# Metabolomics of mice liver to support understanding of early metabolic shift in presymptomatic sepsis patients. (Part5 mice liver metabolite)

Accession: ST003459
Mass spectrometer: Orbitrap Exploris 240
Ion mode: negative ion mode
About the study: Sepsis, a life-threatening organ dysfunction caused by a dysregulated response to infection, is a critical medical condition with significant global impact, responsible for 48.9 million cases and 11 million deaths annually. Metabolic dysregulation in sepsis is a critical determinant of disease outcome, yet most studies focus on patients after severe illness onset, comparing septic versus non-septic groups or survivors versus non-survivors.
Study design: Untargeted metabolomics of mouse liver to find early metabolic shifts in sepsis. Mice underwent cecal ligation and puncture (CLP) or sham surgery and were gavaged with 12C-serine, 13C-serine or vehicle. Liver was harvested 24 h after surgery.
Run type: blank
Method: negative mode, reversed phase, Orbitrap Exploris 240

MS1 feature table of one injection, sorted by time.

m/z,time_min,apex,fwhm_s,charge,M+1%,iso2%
214.880,11.56,2.9e4,4,-,-,-
244.884,11.56,2.4e4,6,-,-,-
778.711,11.57,3.6e4,20,-,-,-
221.842,11.57,3.4e4,20,-,-,-
231.871,11.57,3.3e4,20,-,-,-
220.945,11.57,3.0e4,16,-,-,-
147.942,11.58,3.9e4,14,-,-,-
463.890,11.58,3.7e4,18,-,-,-
246.908,11.58,3.1e4,4,-,-,-
232.840,11.58,3.0e4,5,-,-,-
204.974,11.58,2.9e4,9,-,-,-
199.887,11.58,2.7e4,3,-,-,-
598.855,11.59,3.9e4,30,-,-,-
678.796,11.59,3.1e4,7,-,-,-
319.890,11.59,3.0e4,11,-,-,-
130.940,11.59,2.9e4,38,-,-,-
525.771,11.59,2.8e4,8,-,-,-
432.182,11.59,2.8e4,7,-,-,-
193.839,11.59,2.8e4,11,-,-,-
201.867,11.60,6.3e4,14,-,-,-
165.894,11.60,5.1e4,33,-,-,-
184.890,11.60,3.2e4,5,-,-,-
328.891,11.60,3.0e4,20,-,-,-
494.816,11.60,2.6e4,8,-,-,-
270.971,11.61,4.2e4,42,-,-,-
131.935,11.61,4.1e4,16,-,-,-
197.808,11.61,3.2e4,5,-,-,-
257.906,11.61,2.9e4,5,-,-,-
210.916,11.61,2.4e4,9,-,-,-
204.018,11.62,4.5e4,91,-,-,-
384.874,11.62,3.1e4,3,-,-,-
117.000,11.62,3.0e4,9,-,-,-
672.780,11.63,4.1e4,65,-,-,-
172.894,11.63,4.0e4,23,-,-,-
527.808,11.63,3.8e4,17,-,-,-
119.033,11.63,2.2e4,5,-,-,-
355.849,11.65,3.1e4,5,-,-,-
464.803,11.65,3.0e4,14,-,-,-
468.816,11.65,2.5e4,4,-,-,-
616.787,11.65,2.4e4,7,-,-,-
445.832,11.65,2.3e4,5,-,-,-
339.233,11.66,6.1e4,3,-,-,-
579.811,11.66,3.4e4,13,-,-,-
222.841,11.66,3.2e4,9,-,-,-
553.876,11.66,2.6e4,10,-,-,-
556.720,11.66,2.4e4,4,-,-,-
324.835,11.67,4.5e4,95,-,-,-
155.897,11.67,4.4e4,37,-,-,-
339.807,11.67,3.8e4,9,-,-,-
236.920,11.67,3.6e4,43,-,-,-
250.884,11.67,3.2e4,7,-,-,-
654.720,11.67,2.5e4,4,-,-,-
246.908,11.68,3.5e4,7,-,-,-
290.890,11.68,3.2e4,7,-,-,-
178.904,11.68,3.1e4,16,-,-,-
667.702,11.68,2.5e4,7,-,-,-
126.905,11.68,2.5e4,7,-,-,-
266.896,11.69,5.0e4,20,-,-,-
417.849,11.69,4.0e4,15,-,-,-
199.887,11.69,3.8e4,6,-,-,-
248.922,11.69,3.1e4,6,-,-,-
215.862,11.69,2.7e4,13,-,-,-
525.772,11.69,2.5e4,5,-,-,-
209.929,11.69,2.5e4,6,-,-,-
393.894,11.70,4.6e4,112,-,-,-
133.904,11.70,4.1e4,9,-,-,-
143.914,11.70,3.6e4,6,-,-,-
203.074,11.70,3.6e4,13,-,-,-
189.940,11.70,3.5e4,24,-,-,-
493.819,11.70,2.9e4,4,-,-,-
624.707,11.71,3.7e4,25,-,-,-
236.879,11.71,3.6e4,8,-,-,-
141.936,11.71,3.2e4,16,-,-,-
591.762,11.71,3.1e4,13,-,-,-
324.846,11.71,2.8e4,8,-,-,-
191.932,11.72,6.2e4,32,-,-,-
206.855,11.72,4.3e4,7,-,-,-
216.870,11.72,4.1e4,26,-,-,-
418.846,11.72,3.8e4,9,-,-,-
342.825,11.72,3.4e4,8,-,-,-
166.994,11.73,3.9e4,12,-,-,-
582.881,11.73,3.8e4,34,-,-,-
320.834,11.73,3.1e4,20,-,-,-
407.878,11.73,2.8e4,9,-,-,-
120.908,11.73,2.3e4,5,-,-,-
233.890,11.74,4.9e4,11,-,-,-
500.785,11.74,3.8e4,6,-,-,-
488.778,11.74,3.6e4,14,-,-,-
644.850,11.74,2.9e4,7,-,-,-
544.819,11.74,2.7e4,12,-,-,-
335.881,11.74,2.5e4,13,-,-,-
219.951,11.75,9.7e4,5,-,-,-
670.029,11.75,8.8e4,5,1,64,51
557.871,11.75,3.8e4,65,-,-,-
669.749,11.75,2.8e4,9,-,-,-
327.831,11.77,3.5e4,19,-,-,-
128.871,11.77,2.5e4,5,-,-,-
312.836,11.78,7.6e4,9,-,-,-
494.815,11.78,3.8e4,7,-,-,-
344.864,11.78,3.0e4,4,-,-,-
